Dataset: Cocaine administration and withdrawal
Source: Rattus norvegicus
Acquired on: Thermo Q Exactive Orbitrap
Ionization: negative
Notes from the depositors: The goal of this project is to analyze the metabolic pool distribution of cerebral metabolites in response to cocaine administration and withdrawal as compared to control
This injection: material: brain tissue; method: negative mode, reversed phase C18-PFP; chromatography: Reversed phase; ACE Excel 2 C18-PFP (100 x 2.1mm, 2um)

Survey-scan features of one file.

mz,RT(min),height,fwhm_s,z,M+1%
372.1,3.02,1.4e4,2,-,-
253.1,3.02,1.4e4,2,-,-
701.0,3.02,1.2e4,2,-,-
374.2,3.02,6.4e3,3,-,-
428.1,3.02,6.2e3,3,-,-
306.1,3.02,5.7e3,2,-,-
762.7,3.02,5.7e3,2,-,-
465.2,3.03,1.1e4,2,1,40
493.2,3.03,6.8e3,2,-,-
309.1,3.04,1.0e4,2,-,-
713.5,3.04,8.0e3,4,1,43
314.3,3.04,7.0e3,3,-,-
373.1,3.05,1.4e4,4,-,-
241.2,3.05,1.0e4,2,-,-
507.4,3.05,7.1e3,3,-,-
566.2,3.05,7.0e3,4,-,-
301.1,3.05,6.7e3,4,-,-
639.2,3.05,6.1e3,3,-,-
283.1,3.06,2.5e4,2,1,17
879.9,3.06,1.9e4,4,1,65
880.6,3.06,1.9e4,3,-,-
639.9,3.06,6.4e3,4,-,-
471.2,3.07,3.5e4,2,-,-
880.2,3.07,3.3e4,3,1,38
553.1,3.07,2.6e4,2,-,-
348.8,3.07,2.0e4,2,-,-
554.2,3.07,1.5e4,2,1,48
575.1,3.07,1.1e4,2,1,58
736.9,3.07,9.1e3,2,1,61
305.1,3.07,6.9e3,2,-,-
363.0,3.07,5.7e3,2,-,-
224.0,3.07,1.6e4,2,-,-
818.8,3.07,1.2e4,2,-,-
287.2,3.07,9.4e3,2,-,-
841.1,3.07,8.2e3,1,1,58
603.3,3.07,8.0e3,2,-,-
970.5,3.07,6.3e3,4,1,69
281.2,3.07,5.9e3,6,-,-
545.0,3.10,6.4e3,4,-,-
666.7,3.10,3.5e4,2,-,-
889.0,3.10,1.4e4,2,-,-
328.0,3.10,1.0e4,5,-,-
299.3,3.11,9.7e3,3,-,-
749.9,3.11,8.7e3,4,1,69
432.3,3.11,6.6e3,2,-,-
205.1,3.11,6.6e3,3,-,-
312.2,3.11,6.6e3,3,-,-
526.9,3.11,6.3e3,4,-,-
882.9,3.11,6.3e3,3,-,-
887.4,3.11,5.8e3,5,-,-
891.6,3.11,5.8e3,5,-,-
354.2,3.11,5.6e3,3,-,-
228.1,3.12,3.8e4,2,-,-
511.0,3.12,3.7e4,2,1,28
507.0,3.12,3.7e4,2,1,42
629.8,3.12,2.9e4,2,1,46
754.0,3.12,2.7e4,2,1,37
998.7,3.12,2.7e4,2,1,47
627.8,3.12,2.7e4,2,-,-
752.0,3.12,2.5e4,2,1,52
789.8,3.12,1.4e4,2,1,56
756.0,3.12,1.3e4,2,1,36
470.3,3.12,1.2e4,2,-,-
791.9,3.12,1.2e4,3,-,-
787.7,3.12,1.1e4,2,-,-
225.0,3.12,9.4e3,5,-,-
739.7,3.12,9.1e3,4,-,-
709.8,3.12,7.8e3,2,-,-
795.9,3.12,7.5e3,3,-,-
822.3,3.12,7.5e3,4,-,-
522.2,3.12,7.3e3,2,1,38
385.1,3.12,7.3e3,3,1,40
468.4,3.12,7.1e3,2,-,-
768.2,3.12,7.0e3,2,-,-
300.2,3.12,6.2e3,3,-,-
415.2,3.12,5.7e3,8,1,44
775.8,3.13,2.0e4,3,1,57
996.9,3.13,1.6e4,4,1,56
774.9,3.13,1.5e4,3,-,-
229.1,3.13,1.2e4,3,1,22
750.2,3.13,1.0e4,3,1,58
632.0,3.13,9.4e3,3,-,-
757.9,3.13,7.0e3,3,-,-
657.4,3.13,6.9e3,4,-,-
562.4,3.13,6.7e3,4,1,46
822.6,3.13,6.4e3,3,-,-
235.2,3.13,6.2e3,3,-,-
743.6,3.13,5.8e3,3,-,-
854.5,3.13,5.6e3,3,-,-
619.4,3.13,2.9e4,6,1,56
700.8,3.13,2.6e4,3,1,52
702.8,3.13,2.0e4,2,1,41
792.9,3.13,1.5e4,2,1,66
903.5,3.13,9.8e3,2,-,-
633.0,3.13,6.6e3,4,1,53
585.2,3.13,6.2e3,3,1,53
847.0,3.13,5.8e3,3,-,-
448.3,3.13,5.6e3,3,-,-
795.1,3.14,1.6e4,2,-,-
325.9,3.14,1.0e4,5,-,-
823.5,3.14,6.3e3,4,1,36
873.0,3.14,6.2e3,3,1,40
319.1,3.15,6.0e3,4,-,-
458.1,3.16,2.2e4,3,1,29
995.1,3.16,1.9e4,2,1,56
500.2,3.16,9.0e3,2,1,48
994.2,3.16,6.5e3,3,-,-
717.6,3.17,1.9e4,3,-,-
988.5,3.18,8.3e3,5,-,-
956.7,3.18,7.4e3,6,1,88
223.2,3.18,6.5e3,2,-,-
431.2,3.19,2.6e4,2,1,23
361.2,3.19,5.9e3,2,-,-
989.1,3.20,6.8e3,7,-,-
537.2,3.20,6.4e3,3,-,-
158.1,3.20,6.1e3,2,-,-
922.2,3.20,5.6e3,3,1,82
691.4,3.21,9.2e3,2,1,32
974.7,3.22,1.1e4,3,1,32
740.0,3.22,9.3e3,3,-,-
285.2,3.22,8.5e3,2,-,-
961.8,3.23,1.6e4,3,-,-
488.2,3.23,1.2e4,2,1,32
920.2,3.23,5.8e3,2,-,-
965.3,3.24,1.8e4,3,-,-
376.1,3.24,8.2e3,2,1,41
951.8,3.25,2.0e4,3,-,-
963.7,3.25,6.4e3,4,-,-
458.2,3.25,2.0e4,2,1,38
403.3,3.25,9.0e3,2,-,-
320.0,3.25,8.1e3,2,-,-
970.2,3.25,7.4e3,3,-,-
926.4,3.25,6.1e3,3,1,92
991.1,3.25,5.8e3,4,-,-
981.0,3.25,5.5e3,4,1,68
694.9,3.26,2.4e4,2,1,30
409.2,3.26,2.0e4,2,1,25
346.3,3.26,1.3e4,2,1,21
967.2,3.26,1.3e4,3,1,25
556.0,3.26,1.1e4,2,-,-
796.1,3.26,7.0e3,3,1,55
989.6,3.26,6.6e3,3,-,-
742.2,3.27,1.5e4,2,-,-
359.1,3.27,1.5e4,3,-,-
914.4,3.27,9.3e3,1,-,-
968.0,3.27,7.8e3,4,1,68
941.5,3.27,5.8e3,2,1,74
263.1,3.29,1.3e4,3,-,-
390.2,3.29,1.2e4,2,-,-
800.8,3.29,8.4e3,4,1,73
197.0,3.29,9.3e3,3,-,-
836.4,3.29,6.5e3,2,-,-
588.5,3.29,5.6e3,3,-,-
745.9,3.31,1.1e4,4,-,-
322.2,3.31,8.3e3,2,-,-
333.1,3.31,7.2e3,2,-,-
784.5,3.32,8.7e3,1,-,-
407.3,3.32,8.0e3,2,1,42
851.3,3.32,6.6e3,5,-,-
476.2,3.32,1.7e4,2,1,38
243.1,3.32,9.2e3,2,-,-
989.0,3.32,8.4e3,4,1,50
240.1,3.32,6.8e3,2,-,-
780.6,3.33,5.6e3,3,-,-
986.7,3.34,9.2e3,4,-,-
708.6,3.34,8.1e3,3,1,57
405.2,3.35,1.2e4,2,1,39
850.9,3.35,9.2e3,5,-,-
862.0,3.35,7.1e3,2,-,-
350.2,3.36,3.5e4,2,1,19
304.1,3.36,2.3e4,2,1,17
987.9,3.36,1.0e4,2,-,-
670.3,3.36,6.2e3,3,-,-
493.3,3.36,1.3e4,2,1,49
719.1,3.36,8.4e3,2,-,-
279.1,3.36,6.0e3,2,-,-
372.2,3.36,5.7e3,3,-,-
359.3,3.37,9.6e3,4,-,-
919.0,3.37,9.2e3,3,-,-
896.5,3.37,6.0e3,2,-,-
292.2,3.38,1.6e4,2,1,20
409.2,3.38,1.6e4,2,1,29
190.1,3.38,6.2e3,2,-,-
431.2,3.39,3.9e4,2,1,33
460.2,3.39,1.9e4,2,1,28
797.0,3.39,1.8e4,2,1,20
213.1,3.39,6.9e3,5,-,-
770.3,3.39,6.2e3,2,-,-
720.9,3.40,3.2e4,3,-,-
322.2,3.40,1.5e4,2,-,-
812.4,3.40,8.0e3,4,-,-
379.3,3.40,7.3e3,2,1,28
597.4,3.40,6.5e3,6,-,-
796.6,3.40,6.2e3,5,1,59
540.3,3.40,2.4e4,2,-,-
946.2,3.40,1.6e4,3,1,54
488.2,3.41,1.3e4,2,1,31
335.2,3.41,7.2e3,2,-,-
966.7,3.41,7.1e3,4,-,-
931.5,3.41,6.3e3,5,-,-
965.8,3.41,5.6e3,7,-,-
967.9,3.42,8.0e3,5,-,-
924.1,3.42,7.4e3,5,-,-
783.1,3.43,2.4e4,3,-,-
281.2,3.43,1.6e4,2,1,18
930.9,3.43,8.1e3,3,1,47
788.7,3.43,5.9e3,5,-,-
818.5,3.44,8.0e3,2,-,-
902.7,3.44,7.4e3,3,1,46
324.3,3.44,1.7e4,3,1,22
788.2,3.44,1.5e4,2,-,-
809.7,3.45,8.7e3,4,1,38
927.3,3.45,8.2e3,3,-,-
908.4,3.45,7.7e3,5,1,41
924.7,3.45,5.8e3,8,-,-
596.4,3.46,3.8e4,2,1,41
936.6,3.46,3.1e4,3,1,90
381.2,3.46,1.7e4,2,1,22
952.6,3.46,1.6e4,2,1,36
850.9,3.46,1.6e4,3,1,37
951.8,3.46,1.5e4,2,-,-
905.8,3.46,1.5e4,3,1,30
906.6,3.46,1.1e4,4,-,-
947.9,3.46,1.1e4,4,1,69
925.9,3.46,1.1e4,4,1,48
774.1,3.46,1.0e4,3,-,-
979.2,3.46,7.9e3,2,-,-
989.9,3.46,7.7e3,2,1,70
671.8,3.46,7.6e3,3,-,-
472.4,3.46,7.5e3,3,-,-
447.3,3.46,5.7e3,3,1,23
824.8,3.47,2.4e4,2,-,-
925.4,3.47,1.6e4,3,1,47
850.3,3.47,1.4e4,3,-,-
659.7,3.47,8.3e3,2,-,-
433.2,3.47,6.9e3,2,-,-
792.1,3.48,1.4e4,4,-,-
888.4,3.48,1.1e4,3,1,25
443.3,3.48,9.0e3,2,-,-
493.3,3.48,7.9e3,3,1,42
605.1,3.48,7.8e3,7,-,-
917.7,3.48,5.9e3,2,-,-
386.3,3.49,1.6e4,2,1,24
938.5,3.49,1.2e4,3,-,-
593.9,3.49,7.2e3,3,-,-
935.8,3.49,6.1e3,5,-,-
477.2,3.49,5.8e3,3,1,48
995.7,3.49,1.3e4,3,1,34
907.7,3.49,8.7e3,2,-,-
792.8,3.49,6.9e3,3,-,-
680.8,3.49,6.5e3,5,-,-
431.3,3.49,5.5e3,3,1,36
195.1,3.50,1.1e4,4,1,20
993.5,3.50,1.0e4,4,1,83
323.2,3.50,6.8e3,3,-,-
801.8,3.51,2.7e4,3,1,24
848.6,3.51,1.1e4,5,-,-
239.0,3.51,7.2e3,5,1,24
967.5,3.51,6.5e3,3,-,-
798.6,3.51,5.8e3,2,-,-
922.8,3.51,5.5e3,4,-,-
578.5,3.52,3.6e4,2,-,-
964.4,3.52,2.6e4,2,1,59
375.1,3.52,1.3e4,3,1,29
774.4,3.53,3.6e4,3,-,-
823.4,3.53,6.6e3,3,-,-
749.3,3.53,6.3e3,4,-,-
578.4,3.54,3.8e4,3,-,-
207.2,3.54,1.6e4,2,1,10
965.2,3.54,1.4e4,3,-,-
415.3,3.54,1.1e4,2,-,-
849.6,3.54,9.6e3,3,-,-
416.3,3.54,5.9e3,2,-,-
679.2,3.54,5.6e3,3,-,-
619.1,3.54,3.3e4,2,-,-
872.8,3.54,2.0e4,3,1,31
708.6,3.54,1.7e4,3,-,-
849.2,3.54,1.4e4,4,-,-
636.4,3.54,8.4e3,3,-,-
377.2,3.54,7.7e3,2,1,18
820.5,3.54,6.1e3,3,-,-
921.9,3.55,7.0e3,5,-,-
370.3,3.55,5.5e3,3,-,-
586.7,3.57,8.5e3,4,-,-
960.5,3.57,5.9e3,3,-,-
344.2,3.57,5.7e3,2,-,-
375.0,3.58,1.2e4,2,-,-
748.0,3.58,3.2e4,2,1,35
944.2,3.58,1.1e4,3,1,41
903.2,3.58,9.1e3,2,-,-
755.6,3.58,7.4e3,2,1,59
998.1,3.58,6.5e3,4,-,-
997.6,3.59,2.0e4,3,-,-
372.2,3.59,6.4e3,2,-,-
487.4,3.60,2.2e4,2,1,31
639.0,3.60,2.1e4,2,-,-
527.2,3.60,1.7e4,2,1,35
473.4,3.60,9.2e3,2,1,35
489.4,3.60,8.5e3,2,1,40
301.2,3.60,7.7e3,2,1,21
875.7,3.60,7.4e3,2,-,-
798.7,3.61,2.6e4,3,1,43
526.9,3.61,2.0e4,5,1,30
457.2,3.61,1.8e4,3,1,48
929.5,3.61,8.6e3,4,-,-
909.0,3.61,8.0e3,1,-,-
865.3,3.62,1.1e4,2,-,-
582.6,3.62,6.0e3,2,1,50
777.3,3.63,8.2e3,3,-,-
995.7,3.63,6.8e3,3,-,-
794.7,3.64,3.2e4,3,1,64
927.8,3.64,1.2e4,2,-,-
629.0,3.64,9.0e3,2,-,-
428.3,3.64,7.6e3,6,-,-
618.3,3.64,6.4e3,3,-,-
995.1,3.64,5.6e3,3,-,-
758.4,3.65,2.1e4,2,-,-
816.3,3.65,1.4e4,4,-,-
568.5,3.65,1.3e4,3,-,-
742.2,3.65,1.3e4,3,-,-
759.0,3.65,9.7e3,3,-,-
984.3,3.65,8.2e3,2,-,-
734.1,3.65,6.3e3,2,-,-
805.7,3.66,9.4e3,4,1,60
935.2,3.66,8.6e3,6,-,-
648.2,3.66,5.8e3,2,-,-
410.3,3.66,2.9e4,3,1,38
271.0,3.66,1.3e4,2,-,-
899.0,3.66,1.2e4,3,1,45
943.1,3.66,1.1e4,3,-,-
794.2,3.66,7.0e3,2,-,-
942.4,3.66,6.4e3,3,-,-
791.0,3.66,6.2e3,3,-,-
321.2,3.66,5.9e3,3,1,22
272.1,3.66,5.8e3,2,-,-
916.3,3.67,2.7e4,4,-,-
926.7,3.67,1.5e4,7,-,-
828.2,3.67,1.1e4,3,-,-
817.1,3.67,6.8e3,2,1,37
992.1,3.67,6.5e3,4,-,-
871.9,3.67,5.9e3,3,-,-
587.4,3.67,5.8e3,3,1,35
898.5,3.68,1.4e4,3,-,-
903.5,3.68,1.4e4,2,1,55
857.0,3.68,1.1e4,2,-,-
826.1,3.68,9.6e3,2,1,38
986.3,3.68,9.0e3,4,1,57
954.7,3.68,6.2e3,5,-,-
934.2,3.69,3.5e4,4,-,-
915.6,3.69,2.3e4,4,1,72
143.1,3.69,1.9e4,6,-,-
653.9,3.69,1.0e4,3,1,17
944.5,3.69,1.0e4,3,-,-
405.2,3.69,1.0e4,3,-,-
408.3,3.69,8.5e3,3,1,33
955.7,3.69,8.4e3,2,-,-
669.2,3.69,6.5e3,3,1,60
243.2,3.69,6.5e3,6,-,-
933.5,3.70,3.2e4,5,1,54
197.1,3.70,1.3e4,3,-,-
945.2,3.70,8.6e3,4,1,53
728.5,3.70,8.4e3,3,-,-
479.0,3.70,6.0e3,2,-,-
938.3,3.71,2.2e4,2,1,33
325.3,3.71,8.6e3,2,-,-
726.8,3.72,3.6e4,3,-,-
358.2,3.72,9.3e3,3,1,33
909.8,3.72,7.6e3,4,1,39
927.2,3.72,7.2e3,2,-,-
430.4,3.72,6.6e3,6,-,-
994.0,3.72,1.1e4,3,-,-
581.3,3.72,9.5e3,2,-,-
853.2,3.72,7.5e3,3,-,-
745.9,3.72,6.6e3,2,-,-
406.3,3.72,5.6e3,3,-,-
879.3,3.73,3.0e4,2,1,24
777.5,3.73,1.8e4,3,1,44
745.3,3.73,1.4e4,4,-,-
621.8,3.73,9.2e3,2,1,25
880.1,3.74,8.0e3,3,-,-
890.2,3.74,6.4e3,3,-,-
257.2,3.75,3.7e4,2,1,16
905.3,3.75,3.4e4,3,1,29
805.9,3.75,1.5e4,2,1,16
750.2,3.75,1.2e4,2,-,-
202.1,3.75,5.7e3,2,-,-
241.1,3.76,2.0e4,2,1,19
755.2,3.76,9.2e3,3,1,37
364.3,3.76,6.3e3,3,-,-
917.2,3.76,5.9e3,3,-,-
751.6,3.77,1.6e4,2,1,16
601.0,3.77,9.0e3,5,-,-
957.2,3.77,7.4e3,7,-,-
341.2,3.77,7.5e3,2,-,-
251.0,3.78,6.2e3,7,-,-
973.7,3.79,2.8e4,3,1,47
902.3,3.79,2.7e4,4,1,41
330.3,3.79,9.4e3,3,-,-
250.6,3.79,7.6e3,6,-,-
397.2,3.79,7.3e3,2,-,-
